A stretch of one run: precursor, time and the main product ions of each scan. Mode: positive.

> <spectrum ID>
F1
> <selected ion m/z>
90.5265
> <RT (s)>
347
#m/z;Rel. Int. %
82.021;36
88.024;100
END

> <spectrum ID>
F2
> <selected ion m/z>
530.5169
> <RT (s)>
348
#m/z;Rel. Int. %
103.075;53
117.099;58
131.106;43
161.118;100
164.130;41
165.101;48
196.127;37
205.152;46
267.175;41
290.162;29
293.212;32
315.178;37
317.180;42
326.814;46
329.752;31
330.846;61
341.024;47
357.235;29
366.996;31
383.833;46
412.782;57
413.957;52
424.983;31
425.302;30
429.729;43
432.272;52
442.488;30
451.954;39
454.944;32
488.840;31
494.299;34
498.481;39
507.496;97
507.930;39
507.983;29
512.401;40
END

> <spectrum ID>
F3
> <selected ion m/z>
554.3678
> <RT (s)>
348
#m/z;Rel. Int. %
87.046;73
103.074;70
117.093;53
131.062;81
131.103;62
133.084;76
134.091;57
147.104;100
177.103;67
189.146;57
204.946;77
205.142;72
221.137;71
233.066;65
260.100;68
282.174;64
307.270;56
321.936;50
323.143;56
353.345;59
390.848;57
393.032;49
425.029;64
427.464;59
436.236;67
441.130;56
446.837;61
454.320;74
515.821;62
518.435;79
519.259;58
523.301;49
529.058;51
538.251;53
551.354;76
END

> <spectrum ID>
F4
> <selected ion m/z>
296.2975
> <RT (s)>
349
#m/z;Rel. Int. %
199.022;3
227.062;5
228.094;2
232.909;5
249.227;7
296.294;100
END

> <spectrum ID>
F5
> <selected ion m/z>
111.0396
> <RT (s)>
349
#m/z;Rel. Int. %
88.022;52
90.524;16
91.122;21
91.693;5
98.515;100
99.015;37
99.510;42
99.531;31
108.539;65
END

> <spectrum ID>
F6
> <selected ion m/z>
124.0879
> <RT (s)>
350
#m/z;Rel. Int. %
106.002;30
124.089;100
END

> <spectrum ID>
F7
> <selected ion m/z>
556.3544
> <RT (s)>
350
#m/z;Rel. Int. %
85.066;15
85.089;22
99.047;23
117.095;21
131.108;33
132.064;19
132.111;26
134.017;26
169.077;29
175.136;15
177.107;32
184.177;15
187.133;21
199.094;16
262.938;15
284.085;19
296.303;20
301.916;26
313.280;15
341.229;23
387.238;17
388.895;28
398.245;23
398.987;18
434.672;18
437.322;18
461.257;19
501.667;25
517.329;19
539.481;26
541.201;24
553.335;16
553.417;15
553.828;19
554.438;28
556.352;100
END

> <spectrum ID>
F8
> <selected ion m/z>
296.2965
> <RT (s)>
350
#m/z;Rel. Int. %
204.852;32
251.083;27
252.269;26
253.110;24
273.124;28
275.094;9
276.941;29
296.300;100
END

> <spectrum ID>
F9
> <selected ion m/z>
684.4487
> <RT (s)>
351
#m/z;Rel. Int. %
87.075;29
117.096;85
131.070;57
131.106;40
133.085;100
138.135;28
147.109;32
152.113;44
161.116;29
175.137;37
177.111;40
179.136;32
191.129;37
243.199;38
249.165;33
260.173;40
274.162;29
279.200;40
303.176;52
315.154;29
347.220;37
349.132;30
374.179;31
391.319;29
406.676;32
496.753;45
513.577;49
560.441;37
576.916;42
593.346;30
610.229;30
613.124;28
637.726;35
644.372;35
651.907;39
670.397;44
END

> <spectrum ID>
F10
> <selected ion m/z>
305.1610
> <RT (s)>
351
#m/z;Rel. Int. %
238.935;10
303.229;6
305.159;100
END

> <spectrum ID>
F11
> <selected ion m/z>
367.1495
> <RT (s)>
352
#m/z;Rel. Int. %
159.090;19
172.941;8
210.146;12
225.151;18
243.129;15
243.160;13
245.172;16
259.163;12
261.171;37
266.250;10
269.173;3
270.182;27
277.103;16
279.182;12
287.190;71
289.227;12
290.892;12
292.863;18
305.185;16
323.224;11
327.883;21
328.851;18
329.881;8
332.215;15
337.168;15
344.021;21
347.233;13
350.034;15
350.158;14
367.146;100
END

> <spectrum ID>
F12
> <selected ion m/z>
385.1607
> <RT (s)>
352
#m/z;Rel. Int. %
148.124;16
189.047;12
225.158;7
227.143;15
241.150;12
243.166;41
244.160;21
251.131;14
254.145;19
254.878;21
259.166;19
261.183;18
262.941;8
277.169;13
282.278;15
285.166;14
287.190;61
303.177;10
305.205;38
306.199;17
306.945;20
312.256;13
314.842;9
320.876;15
323.217;17
327.251;24
333.219;10
349.130;8
349.398;9
350.138;18
367.093;9
367.146;100
367.867;18
369.135;11
373.995;13
383.290;9
END

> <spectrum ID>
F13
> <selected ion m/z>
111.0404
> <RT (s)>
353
#m/z;Rel. Int. %
100.016;100
105.012;90
END

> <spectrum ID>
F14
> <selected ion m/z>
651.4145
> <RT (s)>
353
#m/z;Rel. Int. %
101.059;7
103.074;8
117.093;8
131.102;7
147.100;6
161.118;12
169.083;8
173.102;7
190.150;6
191.128;9
213.190;7
227.198;11
238.142;7
273.173;7
305.244;6
333.852;7
337.221;8
369.145;8
390.869;7
427.252;7
435.244;9
450.478;6
493.299;6
497.812;8
501.107;10
529.747;7
580.675;6
584.883;6
587.873;7
605.223;9
631.427;6
648.880;8
648.929;23
649.305;7
649.429;17
651.405;100
END

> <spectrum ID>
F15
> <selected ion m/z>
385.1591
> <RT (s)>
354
#m/z;Rel. Int. %
85.028;19
133.066;74
167.100;22
221.116;10
225.159;18
231.059;9
241.147;40
243.128;11
243.169;25
244.159;17
247.080;10
259.163;15
261.172;16
262.174;9
269.178;10
270.178;22
282.304;18
285.164;9
287.196;34
320.234;19
323.217;10
330.854;7
347.365;14
349.126;16
350.322;15
356.849;7
362.997;18
367.144;100
367.191;26
368.161;7
368.803;3
368.862;10
369.139;13
375.349;19
385.155;80
END

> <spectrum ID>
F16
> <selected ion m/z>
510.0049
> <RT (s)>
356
#m/z;Rel. Int. %
89.060;34
99.078;24
99.985;40
103.070;37
137.126;36
168.975;32
174.002;32
177.105;19
191.128;34
220.148;34
247.938;30
258.190;39
267.171;26
277.110;24
308.224;22
316.926;25
319.227;19
322.996;19
348.903;26
361.154;21
387.340;30
405.159;19
407.771;28
408.360;37
426.867;27
432.918;21
442.458;19
444.866;23
447.827;26
454.369;21
480.490;61
489.738;26
498.493;67
507.499;86
507.860;33
508.000;100
END

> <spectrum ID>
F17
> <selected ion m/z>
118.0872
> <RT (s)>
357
#m/z;Rel. Int. %
100.207;2
118.088;100
END

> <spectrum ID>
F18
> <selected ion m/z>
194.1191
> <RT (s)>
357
#m/z;Rel. Int. %
146.994;87
153.977;100
156.947;78
162.096;91
167.066;61
174.968;98
176.978;73
177.981;79
179.122;15
END

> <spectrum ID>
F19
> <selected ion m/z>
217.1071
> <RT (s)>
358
#m/z;Rel. Int. %
217.106;100
217.191;5
217.453;3
END

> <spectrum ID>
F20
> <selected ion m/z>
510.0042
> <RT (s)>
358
#m/z;Rel. Int. %
103.075;17
115.075;16
117.096;24
228.207;17
228.911;15
229.954;17
268.922;22
305.990;20
327.111;22
377.467;20
378.323;16
386.471;18
386.972;13
388.777;13
417.969;23
422.995;19
433.946;19
435.779;16
447.450;16
452.786;13
454.936;16
467.265;23
480.493;14
481.299;14
484.351;19
487.264;15
489.483;14
498.491;100
499.127;16
501.001;16
506.768;19
507.462;18
507.507;60
507.800;18
508.000;15
510.010;20
END

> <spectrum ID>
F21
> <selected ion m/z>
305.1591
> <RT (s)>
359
#m/z;Rel. Int. %
195.062;16
229.071;14
270.226;9
286.285;5
290.894;9
303.196;9
305.157;100
END

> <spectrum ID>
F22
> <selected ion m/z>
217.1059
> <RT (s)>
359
#m/z;Rel. Int. %
134.944;13
151.979;13
170.964;8
190.100;9
217.106;100
END

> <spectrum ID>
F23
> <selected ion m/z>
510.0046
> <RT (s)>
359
#m/z;Rel. Int. %
87.045;34
89.064;39
103.079;30
111.113;29
131.102;30
145.079;37
150.970;28
151.007;29
161.116;59
168.974;23
177.111;55
254.226;27
258.178;26
271.129;26
310.862;31
320.921;37
345.759;29
357.202;47
372.697;27
400.909;22
405.233;22
413.233;24
427.332;37
437.844;36
454.226;26
454.925;47
456.948;30
470.336;22
476.812;22
480.470;22
486.691;38
489.317;31
498.606;42
503.740;26
507.504;100
508.360;23
END

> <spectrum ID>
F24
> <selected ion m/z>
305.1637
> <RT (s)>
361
#m/z;Rel. Int. %
151.107;66
191.053;59
287.915;100
END

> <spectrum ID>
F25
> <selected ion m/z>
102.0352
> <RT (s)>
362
#m/z;Rel. Int. %
88.023;100
88.038;30
97.031;77
END

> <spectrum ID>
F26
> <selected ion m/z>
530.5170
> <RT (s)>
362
#m/z;Rel. Int. %
107.084;20
133.088;49
147.097;21
290.894;27
303.167;24
306.267;22
309.274;17
331.213;17
342.995;16
352.914;20
357.220;16
358.978;23
377.207;17
391.209;23
395.479;17
413.167;20
420.332;18
429.920;16
445.343;31
466.281;39
480.484;20
489.786;16
498.496;22
500.790;19
507.499;100
508.797;21
510.000;28
514.952;30
516.496;20
525.272;20
527.962;38
528.780;27
528.850;24
528.987;16
END

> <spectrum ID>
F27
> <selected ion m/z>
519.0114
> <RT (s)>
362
#m/z;Rel. Int. %
87.046;33
89.063;23
133.083;21
167.073;37
175.129;48
221.138;20
234.967;26
240.127;20
258.169;62
275.162;18
284.197;23
292.196;18
305.062;29
320.916;19
324.223;20
367.176;21
381.855;27
386.982;18
395.102;23
420.227;20
428.183;38
428.225;26
428.852;21
442.981;43
456.845;18
471.526;20
484.802;21
492.975;25
494.383;18
498.493;66
498.651;21
502.814;24
507.504;100
509.996;21
513.269;26
516.503;25
END

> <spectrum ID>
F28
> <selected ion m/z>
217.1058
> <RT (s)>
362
#m/z;Rel. Int. %
160.086;9
168.435;10
199.463;11
217.104;100
END

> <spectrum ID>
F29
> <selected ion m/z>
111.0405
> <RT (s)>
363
#m/z;Rel. Int. %
74.929;27
79.018;48
82.912;34
88.024;38
91.029;49
97.030;96
99.012;73
100.009;8
100.032;62
105.015;62
109.034;100
END

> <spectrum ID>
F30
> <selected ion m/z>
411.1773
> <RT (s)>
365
#m/z;Rel. Int. %
105.070;8
175.012;6
204.062;8
225.163;8
237.179;7
241.145;5
243.164;21
261.174;20
269.085;7
279.304;7
287.191;10
298.365;6
305.197;12
310.307;2
310.890;10
313.206;7
329.195;5
331.218;33
349.241;34
349.334;3
350.228;8
355.217;4
390.843;10
391.034;5
393.156;9
394.006;7
394.166;5
395.178;5
403.475;6
411.173;100
END

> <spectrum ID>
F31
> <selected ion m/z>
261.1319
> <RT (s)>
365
#m/z;Rel. Int. %
153.986;10
169.087;8
242.169;8
256.915;12
261.133;100
END

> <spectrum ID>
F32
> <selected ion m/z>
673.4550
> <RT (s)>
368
#m/z;Rel. Int. %
103.071;70
125.060;97
144.074;97
221.177;100
227.130;46
227.207;72
239.146;57
255.232;40
267.225;69
268.231;74
279.222;42
283.181;76
286.229;61
298.158;47
347.134;56
348.218;49
350.179;56
367.053;43
399.174;64
423.176;69
424.293;52
442.373;51
457.860;79
466.337;63
509.434;38
539.301;50
603.248;73
611.908;58
613.341;70
626.747;54
653.009;56
653.480;38
670.505;83
671.445;43
671.735;62
END

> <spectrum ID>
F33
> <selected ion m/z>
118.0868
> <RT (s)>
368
#m/z;Rel. Int. %
100.028;12
118.087;100
END

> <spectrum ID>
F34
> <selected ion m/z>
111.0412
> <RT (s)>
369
#m/z;Rel. Int. %
74.929;77
88.022;100
97.030;77
100.007;99
106.964;49
END

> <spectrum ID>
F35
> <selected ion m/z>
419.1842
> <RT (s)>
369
#m/z;Rel. Int. %
136.037;32
222.969;30
242.141;22
262.081;6
272.812;11
273.000;23
274.145;21
282.282;35
290.966;32
296.014;25
296.881;23
304.336;46
311.878;24
320.290;47
331.387;30
337.026;41
341.263;100
342.270;15
349.955;33
352.872;45
357.312;29
359.245;28
361.877;38
375.240;25
383.163;35
389.852;23
393.042;13
401.461;16
402.180;13
408.693;39
411.229;24
417.337;60
417.406;34
END

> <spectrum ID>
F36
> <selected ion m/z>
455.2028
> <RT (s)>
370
#m/z;Rel. Int. %
147.121;8
174.029;11
174.131;9
187.085;12
187.130;12
225.155;6
241.157;10
243.175;12
259.086;10
259.147;8
269.173;9
288.189;12
307.269;9
327.231;14
349.242;8
359.871;14
371.377;12
373.219;11
375.253;8
379.089;9
379.295;8
394.330;16
396.853;9
398.208;10
410.132;6
431.995;12
433.703;7
435.457;10
437.122;5
437.185;100
437.450;10
438.196;31
438.517;5
439.219;10
441.138;14
455.200;24
END

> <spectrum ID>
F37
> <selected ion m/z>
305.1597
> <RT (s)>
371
#m/z;Rel. Int. %
163.075;20
241.159;12
260.902;10
280.974;10
282.138;5
283.192;11
284.780;3
289.023;14
305.159;100
END

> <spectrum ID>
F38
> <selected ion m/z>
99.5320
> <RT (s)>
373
#m/z;Rel. Int. %
87.504;34
90.526;100
91.524;26
99.529;36
END

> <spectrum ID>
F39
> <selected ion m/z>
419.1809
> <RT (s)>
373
#m/z;Rel. Int. %
143.107;15
161.121;8
202.107;9
212.918;8
222.972;23
227.203;6
233.068;8
240.985;7
251.086;5
254.994;7
257.109;8
260.872;6
271.224;8
281.908;8
282.278;18
291.894;12
297.049;5
302.865;9
317.212;8
341.268;18
342.278;8
357.271;10
360.216;6
365.143;36
366.155;8
367.157;6
369.371;9
382.210;9
383.165;7
384.169;5
391.847;8
399.234;10
400.202;11
401.167;42
402.175;6
419.176;100
END

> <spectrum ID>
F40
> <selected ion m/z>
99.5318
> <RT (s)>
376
#m/z;Rel. Int. %
79.018;100
80.941;24
87.006;25
88.023;35
END

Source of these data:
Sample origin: Homo sapiens
Instrument: maXis
Study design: Skin swabs from healthy women were analysed by LC-MS/MS to study chemical changes on facial skin relevant to a beauty product. Samples come from several skin sites (A and B series, sites 01-03) across panelists and plates, with blanks and a reference personal care product.
Method: C18 reverse phase, ESI positive, maXis
Clinical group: healthy
Material: facial skin swab
Extract: ethanol-water 1:1
Title: Shiseido skin samples
MassIVE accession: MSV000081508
